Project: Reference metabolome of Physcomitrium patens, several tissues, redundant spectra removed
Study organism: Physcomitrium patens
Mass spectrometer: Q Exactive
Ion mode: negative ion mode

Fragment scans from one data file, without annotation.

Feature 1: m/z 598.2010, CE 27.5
[59.0124, 0.09]|[71.0124, 0.04]|[73.0281, 0.08]|[101.0230, 0.06]|[134.0460, 0.11]|[200.0935, 1.00]|[218.1046, 0.06]|[362.1476, 0.10]|[380.1576, 0.27]|[422.1685, 0.49]|[512.2006, 0.05].

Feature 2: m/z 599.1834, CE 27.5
[59.0124, 0.68]|[71.0124, 0.36]|[73.0280, 0.21]|[85.0282, 0.25]|[89.0228, 0.30]|[96.9586, 0.19]|[97.0281, 0.09]|[101.0232, 0.43]|[113.0232, 0.18]|[119.0336, 0.10]|[128.0345, 0.11]|[143.0338, 0.10]|[161.0445, 0.13]|[179.0553, 0.28]|[203.0550, 0.32]|[209.1040, 0.10]|[221.0661, 1.00]|[227.1153, 0.11]|[323.0978, 0.13]|[469.1560, 0.21]|[484.2798, 0.10]|[555.1915, 0.08].

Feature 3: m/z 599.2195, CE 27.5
[59.0124, 0.77]|[71.0124, 0.62]|[73.0281, 0.44]|[83.0125, 0.14]|[85.0281, 0.53]|[87.0074, 0.07]|[89.0230, 0.70]|[96.9590, 0.21]|[97.0280, 0.20]|[101.0230, 0.88]|[113.0231, 0.45]|[119.0335, 0.25]|[131.0334, 0.07]|[143.0335, 0.11]|[161.0444, 1.00]|[179.0554, 0.53]|[221.0663, 0.92]|[263.0768, 0.13]|[281.0887, 0.12]|[427.1452, 0.49]|[513.1849, 0.29]|[599.2199, 0.24].

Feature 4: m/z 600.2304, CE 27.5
[59.0124, 0.27]|[61.9869, 1.00]|[71.0124, 0.05]|[73.0281, 0.07]|[101.0230, 0.07].

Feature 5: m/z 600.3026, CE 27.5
[61.9869, 1.00].

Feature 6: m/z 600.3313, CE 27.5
[59.0125, 0.31]|[78.9577, 0.15]|[242.0800, 0.08]|[257.2273, 0.15]|[301.2175, 1.00]|[526.2946, 0.46].

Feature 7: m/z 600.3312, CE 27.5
[59.0124, 0.36]|[78.9576, 0.34]|[152.9952, 0.05]|[168.0423, 0.08]|[224.0689, 0.18]|[242.0801, 0.06]|[257.2277, 0.11]|[301.2174, 0.75]|[526.2940, 1.00].

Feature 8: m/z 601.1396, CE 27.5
[78.9576, 0.49]|[96.9588, 0.42]|[96.9682, 1.00]|[259.0226, 0.08]|[601.1388, 0.05].

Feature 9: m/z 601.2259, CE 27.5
[96.9588, 0.08]|[128.0341, 1.00]|[130.0862, 0.71]|[135.0289, 0.05]|[135.0439, 0.13]|[179.0341, 0.17]|[197.1290, 0.07]|[223.1086, 0.09]|[241.1195, 0.11]|[259.1301, 0.76].

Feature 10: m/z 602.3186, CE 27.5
[61.9869, 1.00].

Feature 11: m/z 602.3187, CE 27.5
[61.9869, 1.00].

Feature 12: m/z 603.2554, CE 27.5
[59.0124, 0.09]|[61.9869, 0.05]|[73.0283, 0.08]|[99.9244, 0.08]|[116.0339, 0.05]|[116.0701, 0.05]|[116.9273, 0.79]|[116.9712, 1.00]|[117.0182, 0.19]|[126.1444, 0.05]|[368.9265, 0.05]|[521.8013, 0.06]|[596.9539, 0.06].

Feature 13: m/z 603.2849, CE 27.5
[59.0124, 0.04]|[61.9869, 0.03]|[71.0124, 0.08]|[78.9845, 0.04]|[79.9558, 0.10]|[80.9637, 0.58]|[87.0072, 0.03]|[94.9792, 0.12]|[101.0230, 0.03]|[106.9795, 0.03]|[122.9744, 0.05]|[125.0236, 0.03]|[134.9744, 0.03]|[148.9905, 0.05]|[152.9849, 0.07]|[164.9857, 0.13]|[182.9959, 0.05]|[206.9967, 0.04]|[225.0069, 0.13]|[243.0172, 0.02]|[279.2321, 0.04]|[603.2842, 1.00].

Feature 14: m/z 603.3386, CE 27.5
[87.0074, 0.05]|[88.0026, 0.04]|[88.9866, 0.18]|[89.0230, 1.00].

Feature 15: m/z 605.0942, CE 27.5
[96.9586, 0.19]|[125.0231, 0.84]|[147.0440, 0.35]|[149.0231, 0.21]|[165.0546, 0.33]|[189.0549, 0.71]|[191.0338, 0.18]|[193.0133, 0.69]|[213.0546, 0.16]|[215.0342, 0.61]|[217.0143, 0.24]|[231.0657, 0.15]|[233.0453, 1.00]|[257.0453, 0.74]|[275.0563, 0.19]|[301.0356, 0.62]|[411.0721, 0.21]|[427.0670, 0.72]|[461.0493, 0.14]|[479.0621, 0.30]|[495.0546, 0.18]|[605.0930, 0.35].

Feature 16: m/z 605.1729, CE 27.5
[119.0489, 1.00]|[163.0391, 0.70]|[487.1460, 0.31]|[605.1729, 0.18].

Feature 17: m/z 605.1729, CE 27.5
[119.0490, 1.00]|[163.0391, 0.73]|[487.1459, 0.20]|[605.1730, 0.20].

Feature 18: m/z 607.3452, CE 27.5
[59.0124, 0.79]|[71.0124, 0.05]|[101.0230, 0.10]|[130.0861, 0.29]|[140.0705, 0.32]|[198.1488, 0.05]|[226.1446, 0.10]|[235.1184, 0.18]|[271.2029, 1.00]|[277.1292, 0.06]|[321.1940, 0.09].

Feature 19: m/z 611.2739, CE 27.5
[78.9576, 0.04]|[96.9587, 1.00].

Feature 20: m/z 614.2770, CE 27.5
[96.9587, 1.00].

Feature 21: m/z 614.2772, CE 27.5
[96.9586, 1.00].

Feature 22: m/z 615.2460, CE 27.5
[59.0123, 0.05]|[136.0757, 0.07]|[141.0156, 0.07]|[187.0874, 0.04]|[199.0867, 0.10]|[200.0951, 0.05]|[213.0665, 0.17]|[213.1028, 0.06]|[215.0840, 0.10]|[215.1184, 0.38]|[239.0822, 0.06]|[241.0980, 1.00]|[259.1094, 0.11]|[267.0777, 0.07]|[268.0865, 0.10]|[285.0881, 0.32]|[303.0974, 0.08]|[434.1719, 0.71]|[452.1830, 0.79]|[453.1873, 0.04]|[529.2397, 0.04]|[615.2460, 0.29].

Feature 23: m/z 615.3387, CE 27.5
[75.0073, 1.00]|[96.9587, 0.05]|[99.0074, 0.05].

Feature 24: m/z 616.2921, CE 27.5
[96.9587, 1.00].

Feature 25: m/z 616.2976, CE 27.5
[59.0124, 0.29]|[61.9869, 1.00]|[454.1989, 0.04].

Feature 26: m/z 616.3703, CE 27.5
[61.9869, 1.00]|[553.3708, 0.07].

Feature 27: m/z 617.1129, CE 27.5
[75.0073, 0.20]|[133.0285, 0.05]|[134.0361, 0.19]|[135.0287, 0.97]|[135.0441, 0.34]|[161.0236, 0.08]|[179.0341, 0.33]|[189.0163, 0.21]|[201.0163, 0.72]|[215.0320, 0.15]|[297.0612, 0.17]|[319.0436, 1.00]|[455.0814, 0.08].

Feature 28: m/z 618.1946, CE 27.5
[59.0125, 0.12]|[71.0124, 0.16]|[87.0073, 0.39]|[102.0545, 0.17]|[115.0024, 0.60]|[127.0024, 0.08]|[128.0341, 0.59]|[146.0450, 0.20]|[175.0239, 0.85]|[226.1241, 0.11]|[253.0975, 0.15]|[267.1143, 0.14]|[269.1295, 0.27]|[271.2035, 0.10]|[295.1089, 0.55]|[313.1184, 0.12]|[371.1250, 0.09]|[398.1731, 0.06]|[442.1621, 1.00]|[500.1661, 0.18]|[570.1743, 0.07]|[582.1743, 0.09].

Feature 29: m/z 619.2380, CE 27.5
[59.0124, 0.94]|[61.9869, 0.05]|[71.0124, 0.12]|[85.0281, 0.05]|[89.0230, 0.08]|[101.0231, 0.10]|[113.0232, 0.06]|[141.0157, 1.00]|[451.2370, 0.08]|[473.2150, 0.10]|[533.2290, 0.13].

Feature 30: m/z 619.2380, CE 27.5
[59.0124, 0.98]|[71.0124, 0.14]|[73.0278, 0.06]|[89.0228, 0.10]|[101.0231, 0.08]|[113.0233, 0.05]|[119.0337, 0.04]|[141.0157, 1.00]|[161.0450, 0.04]|[174.0426, 0.04]|[232.0852, 0.05]|[271.1703, 0.05]|[451.2332, 0.17]|[454.2029, 0.05]|[473.2087, 0.18]|[533.2289, 0.06].

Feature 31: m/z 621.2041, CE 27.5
[59.0125, 0.17]|[71.0123, 0.09]|[75.0073, 0.16]|[89.0229, 0.15]|[101.0229, 0.07]|[113.0229, 0.04]|[116.9274, 0.11]|[119.0337, 0.05]|[135.0287, 1.00]|[161.0230, 0.05]|[179.0343, 0.04]|[297.0609, 0.12]|[323.1349, 0.42]|[459.1347, 0.05].

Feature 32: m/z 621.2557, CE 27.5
[59.0124, 1.00]|[71.0123, 0.27]|[73.0280, 0.16]|[83.0125, 0.08]|[85.0281, 0.12]|[89.0230, 0.13]|[96.9588, 0.05]|[101.0230, 0.23]|[113.0230, 0.13]|[119.0336, 0.06]|[161.0445, 0.06]|[245.0796, 0.10]|[473.2553, 0.06]|[491.2639, 0.12]|[517.2432, 0.05]|[535.2515, 0.05]|[577.2635, 0.48].

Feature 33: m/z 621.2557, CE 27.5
[59.0124, 1.00]|[71.0124, 0.28]|[73.0280, 0.15]|[83.0124, 0.08]|[85.0280, 0.13]|[89.0229, 0.11]|[101.0231, 0.30]|[113.0230, 0.12]|[119.0336, 0.06]|[161.0446, 0.08]|[307.1918, 0.06]|[325.2022, 0.05]|[543.2806, 0.07]|[577.2646, 0.46].

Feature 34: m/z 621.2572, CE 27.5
[122.0599, 0.06]|[134.0598, 0.04]|[136.0756, 0.06]|[152.0706, 0.14]|[173.0715, 0.05]|[175.0868, 0.15]|[205.1341, 0.27]|[231.1136, 1.00]|[396.1931, 0.81]|[414.2039, 0.25]|[577.2650, 0.09].

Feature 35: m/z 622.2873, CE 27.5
[59.0124, 0.43]|[71.0123, 0.20]|[72.0077, 0.07]|[73.0279, 0.09]|[74.0232, 0.23]|[83.0124, 0.05]|[85.0279, 0.07]|[89.0230, 0.15]|[96.9585, 0.04]|[100.0026, 0.03]|[101.0230, 0.17]|[104.0339, 0.73]|[113.0231, 0.08]|[119.0337, 0.04]|[578.3228, 0.04]|[592.2736, 0.09]|[622.2866, 1.00].

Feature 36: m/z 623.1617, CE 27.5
[119.0489, 0.14]|[135.0290, 0.13]|[135.0439, 0.69]|[163.0391, 0.34]|[179.0341, 1.00]|[281.0669, 0.06]|[341.0878, 0.55].

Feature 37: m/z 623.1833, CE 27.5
[59.0124, 0.13]|[71.0124, 0.13]|[89.0230, 0.20]|[93.0331, 0.99]|[101.0230, 0.12]|[113.0230, 0.08]|[119.0336, 0.09]|[128.0341, 0.07]|[137.0232, 1.00]|[179.0551, 0.23]|[221.0659, 0.14]|[407.1182, 0.07]|[485.1511, 0.13]|[623.1819, 0.05].

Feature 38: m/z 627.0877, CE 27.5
[96.9587, 1.00]|[119.0489, 0.08]|[163.0391, 0.11]|[261.0088, 0.05]|[379.0347, 0.05].

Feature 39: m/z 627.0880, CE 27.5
[96.9587, 1.00]|[119.0488, 0.05]|[163.0391, 0.08]|[485.1310, 0.05].

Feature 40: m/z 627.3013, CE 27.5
[59.0124, 1.00]|[141.0158, 0.70]|[275.0624, 0.05].

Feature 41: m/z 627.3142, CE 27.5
[59.0124, 0.21]|[71.0124, 0.05]|[107.0489, 1.00]|[130.0862, 0.15]|[151.0390, 0.20]|[257.1871, 0.57].

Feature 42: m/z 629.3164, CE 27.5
[59.0124, 1.00]|[141.0157, 0.67].

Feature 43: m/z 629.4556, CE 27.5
[59.0124, 0.07]|[259.2426, 0.08]|[303.2332, 1.00]|[304.2373, 0.04]|[629.4567, 0.65].

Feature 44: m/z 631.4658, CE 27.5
[59.0124, 0.68]|[130.0861, 0.27]|[140.0707, 0.05]|[271.2029, 1.00]|[345.2400, 0.06].

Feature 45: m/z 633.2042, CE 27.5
[59.0124, 0.10]|[71.0124, 0.07]|[75.0073, 0.19]|[85.0281, 0.14]|[87.0073, 0.05]|[89.0229, 0.15]|[101.0230, 0.04]|[117.0180, 0.07]|[119.0489, 0.46]|[135.0287, 0.93]|[163.0390, 1.00]|[179.0554, 0.07]|[265.0932, 0.08]|[281.0667, 0.21]|[351.1299, 0.08].

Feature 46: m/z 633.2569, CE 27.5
[136.0755, 0.12]|[213.1029, 0.05]|[214.1107, 0.05]|[215.0837, 0.10]|[215.1183, 0.36]|[239.0836, 0.04]|[241.0980, 1.00]|[242.1047, 0.04]|[259.1085, 0.15]|[268.0842, 0.04]|[285.0881, 0.16]|[286.0962, 0.09]|[303.0986, 0.45]|[391.1660, 0.09]|[452.1831, 0.17]|[466.1619, 0.13]|[470.1935, 0.63]|[633.2571, 0.50].

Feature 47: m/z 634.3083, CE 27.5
[59.0124, 0.15]|[71.0123, 0.06]|[96.9587, 1.00]|[102.0547, 0.32]|[128.0340, 0.48]|[146.0447, 0.11]|[257.2108, 0.10]|[401.2527, 0.07]|[419.2649, 0.13]|[461.2768, 0.16]|[572.3063, 0.06]|[590.3188, 0.90]|[591.3199, 0.04].

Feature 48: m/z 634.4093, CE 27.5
[78.9577, 0.08]|[140.0107, 0.06]|[199.1333, 1.00]|[255.2330, 0.34]|[452.2783, 0.05]|[634.4079, 0.16].

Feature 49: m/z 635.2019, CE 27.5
[59.0124, 0.05]|[96.9587, 1.00].

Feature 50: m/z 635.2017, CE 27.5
[96.9587, 1.00].

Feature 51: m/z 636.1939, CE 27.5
[59.0123, 0.05]|[120.0442, 0.20]|[121.0283, 0.33]|[128.0342, 0.05]|[162.0915, 0.17]|[206.0815, 0.21]|[232.0614, 0.07]|[250.0720, 1.00].

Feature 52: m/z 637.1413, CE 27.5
[95.0488, 0.05]|[105.0332, 0.16]|[121.0281, 0.07]|[123.0440, 0.04]|[133.0283, 1.00]|[149.0233, 0.09]|[149.0597, 0.05]|[159.0288, 0.06]|[163.0391, 0.05]|[177.0185, 0.60]|[177.0545, 0.18]|[207.0656, 0.08]|[251.0559, 0.06]|[295.0462, 0.05].

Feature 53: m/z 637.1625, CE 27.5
[59.0124, 0.63]|[71.0124, 0.18]|[73.0281, 0.38]|[83.0125, 0.08]|[89.0230, 0.05]|[101.0230, 0.35]|[109.0284, 0.08]|[113.0231, 0.13]|[119.0339, 0.04]|[122.0360, 0.18]|[123.0439, 1.00]|[131.0339, 0.04]|[137.0231, 0.07]|[143.0340, 0.05]|[149.0447, 0.07]|[161.0441, 0.12]|[203.0563, 0.05]|[221.0665, 0.04]|[327.1095, 0.11].

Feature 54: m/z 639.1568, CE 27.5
[75.0073, 0.19]|[89.0229, 0.04]|[133.0284, 0.06]|[135.0287, 1.00]|[179.0343, 0.09]|[297.0614, 0.14].

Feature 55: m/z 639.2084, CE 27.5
[59.0124, 0.07]|[86.0233, 0.14]|[120.0111, 0.23]|[127.0866, 0.12]|[128.0341, 1.00]|[153.0659, 0.08]|[163.0394, 0.05]|[171.0766, 0.35]|[215.0673, 0.05]|[231.0438, 0.09]|[249.0550, 0.51]|[595.2192, 0.08].

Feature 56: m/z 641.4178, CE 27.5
[82.0283, 0.18]|[136.0396, 0.03]|[164.0345, 0.08]|[172.0761, 0.02]|[188.0717, 0.02]|[194.0458, 0.02]|[217.0609, 0.04]|[229.0612, 0.03]|[231.0773, 0.07]|[243.0410, 0.08]|[243.0785, 0.05]|[257.0923, 0.04]|[258.0645, 0.02]|[259.0728, 0.07]|[269.0914, 0.02]|[271.0724, 0.13]|[285.0881, 0.02]|[286.0946, 0.03]|[287.1037, 0.11]|[291.0987, 0.05]|[609.3878, 0.05]|[641.4178, 1.00].

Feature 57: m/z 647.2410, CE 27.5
[59.0124, 0.27]|[71.0124, 0.24]|[73.0279, 0.11]|[85.0279, 0.05]|[89.0230, 0.36]|[97.0282, 0.04]|[101.0230, 0.28]|[113.0231, 0.14]|[119.0337, 0.14]|[119.0489, 0.08]|[128.0340, 0.21]|[130.0861, 0.15]|[139.0390, 0.04]|[143.0341, 0.04]|[161.0450, 0.06]|[163.0387, 0.06]|[179.0553, 0.16]|[221.0658, 0.15]|[241.1194, 0.04]|[259.1303, 0.16]|[383.1180, 0.15]|[647.2414, 1.00].

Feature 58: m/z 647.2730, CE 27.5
[136.0754, 0.27]|[161.0715, 0.14]|[213.0669, 0.11]|[213.1029, 0.19]|[214.1108, 0.13]|[215.0823, 1.00]|[239.0819, 0.20]|[240.0907, 0.12]|[241.0979, 0.45]|[267.0778, 0.53]|[268.0855, 0.42]|[269.0933, 0.16]|[285.0881, 0.18]|[286.0947, 0.14]|[299.1035, 0.69]|[317.1143, 0.16]|[388.1673, 0.22]|[434.1725, 0.90]|[452.1862, 0.21]|[466.1979, 0.32]|[484.2087, 0.67]|[647.2728, 0.91].

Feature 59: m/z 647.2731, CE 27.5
[96.9588, 0.26]|[102.0547, 0.28]|[128.0342, 0.31]|[136.0755, 0.70]|[146.0449, 0.27]|[166.0869, 0.28]|[214.1111, 0.26]|[215.0819, 0.44]|[240.0905, 0.43]|[241.0988, 0.26]|[255.1141, 0.35]|[336.1722, 0.12]|[362.1861, 0.14]|[390.1828, 1.00]|[422.2106, 0.22]|[434.1740, 0.34]|[452.1849, 0.13]|[466.1988, 0.39]|[484.2093, 0.98]|[602.3165, 0.17]|[603.3242, 0.29]|[647.2744, 0.73].

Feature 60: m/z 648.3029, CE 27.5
[59.0124, 0.60]|[71.0124, 0.18]|[73.0280, 0.12]|[74.0233, 0.12]|[83.0123, 0.05]|[85.0280, 0.07]|[89.0231, 0.11]|[101.0230, 0.16]|[102.0547, 0.10]|[104.0338, 0.17]|[113.0230, 0.10]|[119.0334, 0.02]|[128.0338, 0.06]|[146.0446, 0.06]|[618.2932, 0.11]|[630.2871, 0.04]|[648.3029, 1.00].
